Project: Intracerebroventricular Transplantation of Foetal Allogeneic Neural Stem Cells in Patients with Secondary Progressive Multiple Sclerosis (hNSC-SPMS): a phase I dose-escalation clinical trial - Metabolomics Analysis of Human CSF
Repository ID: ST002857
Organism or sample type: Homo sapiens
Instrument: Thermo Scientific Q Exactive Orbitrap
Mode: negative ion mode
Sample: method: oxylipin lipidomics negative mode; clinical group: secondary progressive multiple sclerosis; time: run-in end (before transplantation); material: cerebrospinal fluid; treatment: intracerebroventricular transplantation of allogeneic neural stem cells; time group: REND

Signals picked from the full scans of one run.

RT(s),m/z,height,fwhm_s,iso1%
2,246.1249,2.3e4,2,-
3,131.0432,1.9e4,5,-
3,200.0824,1.9e4,5,-
4,224.1403,1.9e4,3,-
6,198.0779,2.0e4,3,-
6,138.0743,1.9e4,6,-
6,561.0414,1.9e4,3,-
6,146.9223,1.2e5,2,-
6,237.1358,2.2e4,4,-
7,208.9531,1.9e4,3,-
8,221.1292,2.0e4,11,-
9,146.9223,1.2e5,2,-
10,261.8512,1.9e4,8,-
10,160.0871,1.9e4,5,-
10,173.0713,1.8e4,4,-
10,196.0723,2.0e4,6,-
12,275.9061,1.9e4,4,-
12,266.1513,2.1e4,14,-
12,190.0729,1.9e4,8,-
12,129.0182,1.9e4,12,-
13,447.0828,2.2e4,9,-
13,236.9121,2.0e4,3,-
13,250.1561,1.9e4,6,-
13,311.8522,1.9e4,4,-
14,229.1443,2.2e4,8,-
14,680.0574,2.0e4,7,-
15,207.1246,2.4e4,13,-
15,257.1759,2.3e4,13,-
15,660.0009,2.0e4,4,-
15,225.0014,1.9e4,13,-
16,359.0843,2.1e4,5,-
16,102.9322,2.1e4,2,-
16,256.1205,2.0e4,2,-
16,273.1360,1.9e4,4,-
17,184.1085,2.0e4,14,-
17,205.9356,1.9e4,7,-
17,155.0704,1.8e4,7,-
18,285.9273,2.3e4,3,-
18,447.0826,1.9e4,7,-
18,236.9122,1.9e4,3,-
18,227.1040,2.0e4,9,-
18,141.0547,1.9e4,5,-
18,250.1561,1.8e4,3,-
18,201.0877,2.1e4,2,-
19,146.9224,1.2e5,10,-
19,252.9968,1.9e4,12,-
19,261.8511,1.9e4,3,-
19,200.0825,2.1e4,6,-
19,160.0871,1.9e4,3,-
19,226.1196,1.9e4,8,-
19,274.1314,2.8e4,14,-
20,263.1152,2.2e4,15,-
20,237.0991,3.0e4,24,-
20,129.0294,2.8e4,19,-
20,212.0937,2.8e4,12,-
20,225.0889,2.2e4,9,-
21,137.0346,1.2e5,12,-
21,196.0622,2.5e4,7,-
21,195.0882,2.5e4,28,-
21,223.3753,2.5e4,5,-
21,135.0300,2.4e4,3,-
21,158.0462,2.4e4,7,-
21,170.0563,2.4e4,7,-
21,117.0590,2.2e4,5,-
21,239.4449,2.1e4,5,-
21,126.0185,2.1e4,5,-
21,140.0455,1.0e5,13,-
21,208.0724,2.9e4,15,-
21,161.9724,2.5e4,12,-
21,177.0410,2.3e4,7,-
21,162.0777,2.2e4,10,-
21,132.0192,2.0e4,7,-
22,175.0618,1.5e5,11,-
22,201.0776,8.1e4,11,-
22,202.0730,7.5e4,9,-
22,150.0299,6.5e4,8,-
22,205.0726,5.9e4,9,-
22,126.0297,5.7e4,14,-
22,141.0295,5.4e4,10,-
22,172.0621,5.3e4,14,-
22,198.0780,4.7e4,12,-
22,228.0889,4.6e4,11,-
22,174.0773,2.8e4,24,-
22,205.9622,2.4e4,11,-
22,229.0841,2.3e4,5,-
22,241.0838,2.2e4,7,-
22,122.0348,2.8e5,11,-
22,163.0617,2.3e5,11,-
22,119.0337,1.6e5,9,-
22,107.0350,1.6e5,13,-
22,133.0509,1.2e5,15,-
22,152.0456,1.1e5,10,-
22,164.0457,1.0e5,9,-
22,191.0568,5.7e4,9,-
22,219.0884,5.4e4,15,-
22,190.0616,4.5e4,11,-
22,190.0728,4.4e4,11,-
22,172.0509,4.1e4,11,-
22,137.0457,3.7e4,11,-
22,204.0887,3.7e4,14,-
